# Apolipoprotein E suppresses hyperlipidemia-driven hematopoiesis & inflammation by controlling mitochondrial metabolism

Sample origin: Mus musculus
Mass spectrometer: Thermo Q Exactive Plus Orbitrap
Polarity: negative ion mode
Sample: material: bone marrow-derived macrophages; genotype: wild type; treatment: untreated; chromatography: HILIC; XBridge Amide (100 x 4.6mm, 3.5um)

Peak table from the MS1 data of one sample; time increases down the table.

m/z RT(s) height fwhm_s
60.017 7 3.7e6 7
134.895 9 1.8e7 17
61.988 9 7.9e6 5
136.892 9 6.3e6 17
209.949 9 4.7e6 7
135.895 9 2.1e6 17
60.017 10 3.9e6 31
61.988 12 6.5e6 7
61.988 15 7.7e6 23
60.017 19 4.0e6 14
89.025 22 2.7e6 9
88.041 22 1.2e6 16
60.017 34 3.6e6 7
89.025 36 2.9e6 9
60.017 38 3.8e6 7
65.015 41 1.8e6 22
60.017 46 3.9e6 9
89.025 46 3.0e6 10
130.088 46 2.4e6 10
88.041 46 1.2e6 7
136.892 53 1.6e6 49
89.025 55 2.7e6 7
65.015 55 1.9e6 21
88.041 55 1.2e6 19
61.988 65 2.8e6 12
89.025 69 2.8e6 10
65.015 72 1.7e6 10
130.088 74 2.5e6 92
60.017 76 3.7e6 7
61.988 76 2.6e6 9
88.041 76 1.2e6 28
60.017 81 4.0e6 9
60.017 85 3.7e6 12
65.015 86 1.9e6 26
88.041 97 1.2e6 7
128.036 98 1.2e6 97
89.025 104 2.8e6 5
88.041 105 1.2e6 16
89.025 107 2.9e6 10
60.017 109 3.9e6 29
89.025 112 2.9e6 14
65.015 114 1.8e6 12
88.041 117 1.2e6 19
65.015 123 2.0e6 28
61.988 128 2.8e6 83
277.008 135 1.2e6 76
60.017 136 4.0e6 24
241.031 138 1.4e6 62
88.041 140 1.2e6 12
141.017 142 1.7e7 78
60.017 142 3.7e6 9
65.015 145 1.9e6 5
208.935 148 1.2e6 152
130.088 150 2.3e6 10
88.041 150 1.2e6 10
89.025 157 3.0e6 7
89.025 161 3.1e6 37
498.931 162 2.4e6 9
226.995 169 1.5e6 10
116.929 171 3.5e6 171
412.967 171 3.2e6 8
158.939 171 1.7e6 12
315.011 171 1.3e6 10
259.036 171 1.2e6 9
293.180 173 2.6e6 8
128.036 173 1.3e6 7
265.148 174 1.7e7 8
65.015 174 2.0e6 31
279.164 174 1.6e6 8
313.079 176 6.7e6 13
61.018 176 2.8e6 205
695.317 176 2.3e6 8
339.201 176 1.9e6 10
240.059 176 1.4e6 12
314.078 176 1.2e6 13
239.060 178 1.2e7 12
165.041 178 6.9e6 13
325.185 178 4.9e6 10
223.029 178 1.8e6 12
134.895 179 1.7e7 13
298.130 179 1.4e7 10
311.169 179 6.5e6 10
136.892 179 5.9e6 12
135.895 179 2.0e6 13
297.154 181 3.2e6 8
343.171 181 2.7e6 8
388.156 181 2.2e6 8
294.066 181 1.7e6 12
259.119 181 1.2e6 10
116.929 183 2.7e6 20
365.141 183 1.6e6 8
168.990 183 1.3e6 12
233.155 183 1.3e6 8
208.935 183 1.2e6 8
187.007 184 3.1e6 8
434.267 186 2.1e7 10
141.017 186 1.4e7 13
156.991 186 9.8e6 77
374.246 186 9.0e6 10
200.057 186 5.7e6 10
410.223 186 2.9e6 10
389.292 186 1.3e6 8
225.150 188 3.2e6 12
296.045 188 1.7e6 10
229.145 189 2.4e6 10
185.155 189 1.9e6 8
214.051 189 1.7e6 8
331.265 189 1.4e6 8
329.249 191 2.5e6 8
289.130 191 1.3e6 8
182.010 191 1.2e6 10
283.265 193 7.5e7 8
303.234 193 5.3e6 8
270.026 193 4.9e6 10
327.234 193 3.8e6 8
421.156 193 2.9e6 8
379.253 193 1.7e6 8
343.286 193 1.5e6 8
239.129 194 2.2e7 8
281.249 194 1.7e7 8
445.188 194 6.2e6 8
279.233 194 4.2e6 8
445.201 194 4.1e6 8
269.249 194 2.4e6 10
195.139 194 2.2e6 8
182.021 194 1.2e6 8
255.233 196 1.4e8 8
241.145 196 8.0e7 10
197.155 196 1.5e7 10
257.140 196 1.0e7 10
483.297 196 4.7e6 7
315.255 196 3.2e6 8
351.222 196 2.7e6 8
337.237 196 1.8e6 8
353.211 196 1.6e6 8
511.474 196 1.2e6 7
241.218 197 6.8e6 10
253.218 197 3.8e6 10
301.203 197 2.4e6 10
249.153 197 2.1e6 12
60.017 199 4.9e6 108
245.140 199 2.6e6 10
165.041 199 1.3e6 8
227.202 201 1.7e7 8
255.124 201 5.5e6 13
183.139 201 4.9e6 8
211.134 201 2.9e6 10
297.244 201 2.7e6 12
138.020 201 2.0e6 8
134.895 201 1.8e6 14
213.186 203 1.6e7 10
144.046 203 1.4e6 7
121.030 204 3.9e6 8
178.881 204 2.7e6 8
215.129 204 1.7e6 18
199.135 206 1.6e7 10
146.909 206 6.4e6 10
295.156 206 3.6e6 8
279.161 206 3.6e6 8
199.171 208 4.4e7 8
89.025 208 2.7e6 30
112.986 208 2.6e6 12
299.260 208 2.3e6 8
269.213 209 1.1e7 10
277.145 209 2.1e6 8
114.936 209 1.4e6 7
126.905 211 2.1e7 8
316.740 211 3.2e6 7
123.902 211 2.9e6 10
318.738 211 1.5e6 7
185.155 213 1.4e7 8
215.838 213 3.0e6 8
217.836 213 1.2e6 8
315.735 213 1.2e6 10
185.119 214 2.5e7 8
255.197 214 5.0e6 10
273.135 214 3.2e6 8
213.114 216 2.4e6 13
257.176 216 1.5e6 13
171.139 218 1.7e7 8
123.902 218 1.1e7 10
271.228 218 8.4e6 10
114.936 218 2.2e6 15
127.898 218 1.4e6 15
241.181 219 9.8e6 12
199.098 219 4.5e6 12
65.015 219 1.9e6 67
269.140 221 5.7e6 10
243.161 221 2.2e6 13
293.176 223 9.2e6 7
309.171 223 7.8e6 12
257.213 224 4.4e6 13
239.033 224 2.8e6 8
235.171 224 1.2e6 8
157.124 226 6.4e7 8
447.135 226 5.9e6 7
341.162 226 1.4e6 10
227.166 227 1.3e7 8
130.088 227 3.1e6 92
185.082 227 1.6e6 15
145.087 229 8.9e6 10
273.171 229 8.2e6 12
187.098 229 5.9e6 18
301.052 229 3.4e6 12
229.145 229 3.3e6 18
171.013 229 1.7e6 8
223.799 229 1.6e6 8
159.067 231 2.0e7 10
115.077 231 1.1e7 10
243.197 231 1.0e7 8
265.075 231 6.1e6 68
273.098 231 4.5e6 8
267.161 231 3.0e6 8
283.192 231 2.3e6 10
213.150 232 1.8e7 8
173.082 232 8.2e6 13
143.108 232 6.4e6 8
215.129 232 3.4e6 12
215.166 234 1.9e7 7
253.145 234 1.8e7 7
187.134 234 1.2e7 8
177.093 234 9.2e6 7
82.955 234 9.1e6 7
199.134 234 8.3e6 8
201.150 234 8.0e6 17
229.181 234 7.6e6 12
201.114 234 7.5e6 8
353.050 234 7.2e6 5
227.129 234 6.5e6 8
333.092 234 5.1e6 7
221.082 234 4.2e6 7
500.279 234 3.0e6 5
163.077 234 2.1e6 7
209.155 234 2.0e6 7
285.208 234 2.0e6 7
555.275 234 2.0e6 5
255.161 234 1.8e6 12
391.286 234 1.8e6 7
257.176 234 1.7e6 8
245.176 234 1.6e6 8
289.122 234 1.5e6 5
287.223 234 1.4e6 7
193.087 234 1.4e6 7
217.145 234 1.4e6 8
245.103 234 1.3e6 8
259.155 234 1.3e6 8
509.289 234 1.3e6 5
557.291 234 1.2e6 5
173.119 236 3.4e7 8
171.103 236 1.2e7 8
129.056 236 9.3e6 8
185.119 236 8.2e6 7
157.051 236 2.6e6 10
129.092 236 2.5e6 10
211.098 236 2.1e6 7
192.049 236 2.1e6 7
242.177 236 2.0e6 7
231.161 236 1.8e6 8
189.114 236 1.8e6 8
215.093 236 1.3e6 12
243.124 236 1.3e6 12
259.192 236 1.2e6 8
159.103 237 6.4e6 14
84.952 239 3.5e6 12
141.017 241 1.4e7 25
167.932 241 3.4e6 7
89.025 241 3.3e6 20
201.026 241 1.3e6 24
155.002 243 7.2e6 187
217.003 243 1.4e6 24
89.025 246 3.6e6 17
61.018 248 2.7e6 14
247.893 251 3.7e6 34
61.988 253 9.9e7 7
243.900 253 7.5e7 34
245.895 253 2.9e7 34
244.897 253 2.6e7 39
240.903 254 1.6e6 35
209.939 254 1.5e6 24
209.958 254 1.3e6 30
61.988 256 1.2e8 12
209.960 256 1.4e6 29
209.949 258 2.0e8 29
61.988 258 1.3e8 8
60.017 258 4.4e6 8
201.077 258 1.4e6 24
225.927 258 1.3e6 32
146.966 263 1.5e7 46
89.025 263 3.1e6 7
124.984 263 2.1e6 34
198.905 265 4.3e6 30
197.907 265 2.0e6 22
161.914 266 8.6e6 37
141.017 266 7.3e6 8
162.940 266 3.6e6 42
240.925 266 1.2e6 22
61.988 268 1.4e8 13
60.017 268 3.8e6 8
63.993 268 1.4e6 36
89.025 270 3.2e6 8
61.018 271 2.3e6 14
61.988 273 1.2e8 7
134.895 273 7.7e6 29
136.892 273 2.3e6 29
61.988 278 1.3e8 17
89.025 283 3.0e6 29
65.015 287 2.0e6 170
134.895 290 1.9e7 26
136.892 290 6.3e6 21
135.895 292 2.1e6 26
115.004 294 1.3e6 5
115.004 302 3.5e6 10
145.087 302 2.6e6 21
157.087 302 2.2e6 28
61.018 304 2.6e6 39
72.993 309 1.2e6 12
100.004 312 1.2e6 48
159.067 316 4.6e6 41
265.075 316 3.9e6 115
159.103 316 3.1e6 41
89.025 316 2.7e6 8
301.052 316 1.9e6 115
168.067 316 1.7e6 17
116.929 316 1.3e6 58
80.917 321 2.3e6 7
78.919 323 3.5e6 8
80.917 324 3.8e6 7
157.087 326 5.1e6 46
60.017 326 4.5e6 10
146.966 328 3.5e6 7
80.917 331 5.0e6 34
89.025 333 3.1e6 20
101.061 336 1.3e6 39
183.103 338 1.6e6 53
121.030 340 1.3e7 60
78.919 345 4.9e6 22
89.025 348 3.2e6 10
145.051 350 2.8e7 32
173.119 352 1.2e7 48
78.919 352 4.5e6 7
143.072 357 3.9e6 60
89.025 360 3.9e6 17
227.129 360 3.7e6 19
146.966 360 2.2e6 7
241.145 362 2.9e6 28
229.145 364 4.0e6 14
87.009 365 4.6e6 7
185.082 365 2.3e6 39
161.082 365 1.8e6 38
227.093 365 1.6e6 29
189.114 369 2.3e6 32
133.051 370 5.4e6 31
157.051 370 4.4e6 36
187.098 376 2.7e6 41
203.093 377 2.0e6 36
131.072 379 6.4e6 41
147.067 379 1.2e6 22
141.017 382 2.8e7 107
156.991 384 1.1e7 128
171.067 384 5.2e6 20
89.025 384 4.4e6 19
277.008 384 1.2e6 48
168.067 386 2.5e6 22
88.041 389 1.4e6 246
117.056 391 4.9e6 15
60.017 391 4.4e6 17
179.039 391 1.5e6 126
279.039 391 1.3e6 12
87.009 393 5.5e6 15
94.981 393 2.1e6 19
187.062 393 1.6e6 12
217.003 394 1.9e6 75
61.988 394 1.8e6 24
201.026 394 1.5e6 75
129.056 396 5.6e6 22
87.009 396 4.7e6 10
163.841 398 3.4e6 7
165.838 398 3.2e6 7
158.939 399 1.2e6 34
160.936 401 1.9e6 8
166.018 401 1.4e6 12
89.025 403 5.1e6 27
138.988 403 1.5e6 12
165.838 404 6.1e6 8
163.841 404 6.0e6 8
105.017 404 3.7e6 14
167.835 404 1.9e6 12
164.839 406 8.4e6 12
162.843 406 6.5e6 12
166.836 406 4.3e6 10
60.017 406 4.1e6 8
104.021 406 1.5e6 12
121.031 408 2.0e6 22
131.035 408 1.2e6 10
134.895 409 1.5e7 7
136.892 409 5.2e6 7
60.017 409 3.9e6 14
135.895 409 1.9e6 7
160.842 409 1.4e6 19
140.994 409 1.2e6 10
